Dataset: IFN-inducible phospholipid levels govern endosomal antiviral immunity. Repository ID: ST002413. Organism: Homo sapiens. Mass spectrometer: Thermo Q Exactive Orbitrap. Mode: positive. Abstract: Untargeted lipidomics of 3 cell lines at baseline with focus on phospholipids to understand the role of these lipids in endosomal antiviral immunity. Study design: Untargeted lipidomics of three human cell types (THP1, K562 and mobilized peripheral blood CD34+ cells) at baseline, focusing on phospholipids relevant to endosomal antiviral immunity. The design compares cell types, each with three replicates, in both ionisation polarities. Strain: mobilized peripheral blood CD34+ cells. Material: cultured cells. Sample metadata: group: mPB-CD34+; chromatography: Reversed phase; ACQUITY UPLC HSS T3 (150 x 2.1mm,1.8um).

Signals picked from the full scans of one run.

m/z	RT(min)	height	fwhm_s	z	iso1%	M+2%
141.1578	12.64	1.2e4	12	-	-	-
267.2472	12.64	1.1e4	74	-	-	-
132.1466	12.64	9.4e3	59	-	-	-
978.9391	12.64	7.8e3	5	-	-	-
155.1646	12.65	1.6e4	46	-	-	-
794.7195	12.65	6.9e3	7	-	-	-
197.2100	12.67	8.7e3	7	-	-	-
452.3212	12.67	7.8e3	7	-	-	-
515.0073	12.67	7.4e3	15	-	-	-
628.9581	12.68	8.2e3	7	-	-	-
469.4029	12.68	8.1e3	21	-	-	-
496.8996	12.68	7.7e3	24	-	-	-
243.1784	12.68	7.3e3	7	-	-	-
611.3542	12.70	6.5e3	10	-	-	-
351.0012	12.70	6.4e3	10	-	-	-
438.3788	12.73	1.2e4	50	-	-	-
127.1182	12.73	2.1e4	17	-	-	-
155.0998	12.73	1.9e4	21	-	-	-
155.2100	12.73	8.6e3	7	-	-	-
127.1310	12.73	7.8e3	29	-	-	-
141.1869	12.73	7.0e3	7	-	-	-
142.1444	12.75	2.0e4	49	-	-	-
183.1939	12.75	1.3e4	14	-	-	-
224.1645	12.75	6.9e3	24	-	-	-
155.1479	12.79	6.1e4	31	-	-	-
141.0916	12.79	1.9e4	47	-	-	-
128.1291	12.79	8.9e3	36	-	-	-
176.1645	12.81	8.2e3	24	-	-	-
257.2668	12.81	6.5e3	10	-	-	-
238.2124	12.82	1.4e4	55	-	-	-
126.0914	12.82	1.4e4	7	-	-	-
188.1434	12.82	8.0e3	29	-	-	-
227.2005	12.82	6.8e3	16	-	-	-
132.1332	12.84	3.5e4	21	-	-	-
249.2429	12.84	8.1e3	9	-	-	-
133.0761	12.84	6.5e3	16	-	-	-
141.1328	12.85	5.2e4	53	-	-	-
369.3510	12.85	7.1e3	3	-	-	-
191.1543	12.87	6.9e3	9	-	-	-
140.1047	12.88	6.6e4	17	-	-	-
252.2280	12.88	5.0e4	60	-	-	-
154.1202	12.88	4.0e4	52	-	-	-
241.2219	12.88	3.5e4	57	-	-	-
156.0787	12.88	3.2e4	7	-	-	-
235.2503	12.88	2.5e4	29	-	-	-
249.2666	12.88	2.1e4	33	-	-	-
227.2063	12.88	2.0e4	65	-	-	-
516.2365	12.88	1.8e4	25	-	-	-
249.2648	12.88	1.6e4	22	-	-	-
257.2201	12.88	1.6e4	10	-	-	-
382.9491	12.88	1.6e4	30	-	-	-
271.2355	12.88	1.4e4	47	-	-	-
286.9306	12.88	1.2e4	9	-	-	-
576.1914	12.88	1.0e4	22	-	-	-
276.9020	12.88	1.0e4	8	-	-	-
254.9825	12.88	9.4e3	8	-	-	-
178.1590	12.88	9.1e3	17	-	-	-
260.9278	12.88	8.5e3	28	-	-	-
355.6891	12.88	7.9e3	12	-	-	-
532.9393	12.88	7.4e3	7	-	-	-
351.0013	12.88	7.2e3	6	-	-	-
822.7507	12.88	6.9e3	9	-	-	-
217.0119	12.88	6.8e3	17	-	-	-
225.2093	12.90	6.7e4	69	-	-	-
257.1276	12.90	1.6e4	38	-	-	-
397.1845	12.90	1.0e4	40	-	-	-
722.2608	12.90	9.3e3	28	-	-	-
181.1126	12.90	9.2e3	26	-	-	-
276.2534	12.90	9.0e3	68	-	-	-
155.1675	12.90	8.8e3	15	-	-	-
141.1499	12.90	8.6e3	38	-	-	-
292.8758	12.90	8.5e3	11	-	-	-
125.1157	12.90	7.4e3	4	-	-	-
592.1607	12.90	7.3e3	10	-	-	-
175.9992	12.90	7.3e3	5	-	-	-
583.2461	12.90	7.2e3	15	-	-	-
132.1334	12.91	3.6e4	19	-	-	-
368.2920	12.91	7.1e3	6	-	-	-
341.3049	12.93	9.1e3	31	-	-	-
534.4510	12.93	8.2e3	14	-	-	-
530.9811	12.93	1.5e4	82	-	-	-
611.3549	12.93	1.4e4	9	-	-	-
301.1577	12.93	1.4e4	32	-	-	-
751.5600	12.93	8.6e3	22	-	-	-
159.1379	12.93	7.4e3	52	-	-	-
700.5699	12.93	6.5e3	10	-	-	-
169.1640	12.96	2.1e4	55	-	-	-
368.1685	12.96	1.8e4	28	-	-	-
183.1789	12.96	1.2e4	22	-	-	-
628.2321	12.96	1.2e4	28	-	-	-
543.2550	12.96	1.2e4	25	-	-	-
601.2139	12.98	1.9e4	26	-	-	-
444.3794	12.98	7.0e3	7	-	-	-
422.2064	12.99	2.7e4	28	-	-	-
637.2852	12.99	2.6e4	21	-	-	-
480.1653	12.99	2.0e4	26	-	-	-
507.1836	12.99	1.6e4	25	-	-	-
370.1654	12.99	1.2e4	38	-	-	-
898.6068	12.99	9.1e3	28	-	-	-
600.5188	12.99	8.8e3	23	-	-	-
154.0936	12.99	6.4e3	24	-	-	-
395.1876	13.01	3.4e4	30	-	-	-
574.1943	13.01	1.5e4	16	-	-	-
664.3027	13.01	1.2e4	23	-	-	-
453.1457	13.02	1.3e4	30	-	-	-
489.2169	13.02	1.2e4	26	-	-	-
565.1422	13.02	9.5e3	12	-	-	-
491.2139	13.02	8.9e3	14	-	-	-
200.1839	13.02	7.9e3	7	-	-	-
534.4510	13.02	7.0e3	10	-	-	-
680.4822	13.02	6.6e3	9	-	-	-
169.2314	13.02	6.5e3	18	-	-	-
194.1541	13.04	6.7e3	26	-	-	-
183.1932	13.07	1.2e4	19	-	-	-
469.4031	13.08	8.0e3	7	-	-	-
182.1734	13.08	7.5e3	18	-	-	-
411.2994	13.08	7.5e3	14	-	-	-
592.1606	13.08	7.1e3	6	-	-	-
127.1124	13.08	6.7e3	8	-	-	-
155.1484	13.10	5.9e4	24	-	-	-
386.1352	13.10	2.3e4	31	-	-	-
197.2103	13.10	8.0e3	9	-	-	-
265.0867	13.11	5.8e4	41	-	-	-
155.0874	13.11	5.3e4	43	-	-	-
141.1339	13.11	3.9e4	12	-	-	-
383.2686	13.11	2.5e4	41	-	-	-
546.9554	13.11	2.3e4	7	-	-	-
395.3119	13.11	2.1e4	24	-	-	-
211.1936	13.11	2.1e4	43	-	-	-
562.9289	13.11	1.8e4	43	-	-	-
359.1163	13.11	1.7e4	26	-	-	-
366.9755	13.11	1.5e4	19	-	-	-
610.2658	13.11	1.3e4	26	-	-	-
433.0044	13.11	1.3e4	39	-	-	-
249.2429	13.11	1.2e4	15	-	-	-
271.0505	13.11	1.2e4	101	-	-	-
457.3201	13.11	1.2e4	34	-	-	-
398.9230	13.11	1.1e4	38	-	-	-
578.9026	13.11	1.1e4	60	-	-	-
507.2018	13.11	1.0e4	40	-	-	-
496.8996	13.11	1.0e4	15	-	-	-
260.2584	13.11	9.7e3	106	-	-	-
450.9367	13.11	9.2e3	10	-	-	-
612.2621	13.11	9.2e3	24	-	-	-
547.1755	13.11	9.0e3	20	-	-	-
655.3802	13.11	9.0e3	7	-	-	-
515.4236	13.11	8.9e3	21	-	-	-
260.9278	13.11	8.5e3	12	-	-	-
532.9390	13.11	8.1e3	6	-	-	-
603.2100	13.11	8.1e3	12	-	-	-
355.6890	13.11	8.0e3	7	-	-	-
473.2503	13.11	8.0e3	10	-	-	-
471.1125	13.11	8.0e3	5	-	-	-
276.9018	13.11	7.9e3	12	-	-	-
234.9173	13.11	7.2e3	12	-	-	-
628.9573	13.11	7.2e3	9	-	-	-
585.2429	13.11	6.7e3	16	-	-	-
611.3543	13.11	6.6e3	9	-	-	-
169.1776	13.13	2.1e4	22	-	-	-
155.2094	13.13	1.6e4	12	-	-	-
397.2838	13.13	9.1e3	37	-	-	-
176.1646	13.13	6.9e3	15	-	-	-
155.1478	13.13	5.8e4	18	-	-	-
225.2325	13.13	8.6e3	15	-	-	-
214.2167	13.13	7.1e3	19	-	-	-
126.0915	13.16	1.3e4	12	-	-	-
141.1868	13.21	9.0e3	9	-	-	-
205.0860	13.22	8.2e3	19	-	-	-
492.4040	13.22	7.4e3	17	-	-	-
443.3050	13.24	1.9e4	32	-	-	-
155.1005	13.24	1.7e4	24	-	-	-
183.1942	13.24	1.2e4	14	-	-	-
169.1085	13.24	7.0e3	19	-	-	-
824.7670	13.27	7.3e3	7	-	-	-
155.1665	13.28	1.0e4	12	-	-	-
141.1493	13.28	8.3e3	5	-	-	-
686.5550	13.28	6.7e3	7	-	-	-
441.2606	13.30	6.6e3	5	-	-	-
398.1449	13.31	2.4e4	10	-	-	-
492.1747	13.31	1.6e4	14	-	-	-
519.1936	13.31	1.2e4	19	-	-	-
183.1494	13.31	7.8e3	22	-	-	-
155.1753	13.33	1.3e4	28	-	-	-
483.1225	13.33	1.2e4	15	-	-	-
141.1567	13.33	1.2e4	25	-	-	-
169.1798	13.34	8.2e3	19	-	-	-
238.0677	13.36	1.9e4	38	-	-	-
616.1798	13.36	9.4e3	4	-	-	-
757.6450	13.36	7.3e3	12	-	-	-
144.0381	13.36	7.1e4	9	-	-	-
277.0966	13.36	6.5e4	7	-	-	-
429.2893	13.36	1.9e4	33	-	-	-
362.0736	13.36	1.2e4	9	-	-	-
183.1788	13.36	1.0e4	14	-	-	-
415.2734	13.36	1.0e4	19	-	-	-
155.1483	13.39	5.4e4	21	-	-	-
201.1598	13.39	4.7e4	471	-	-	-
339.1779	13.39	2.7e4	5	-	-	-
302.1963	13.39	2.0e4	40	-	-	-
229.0160	13.39	1.9e4	5	-	-	-
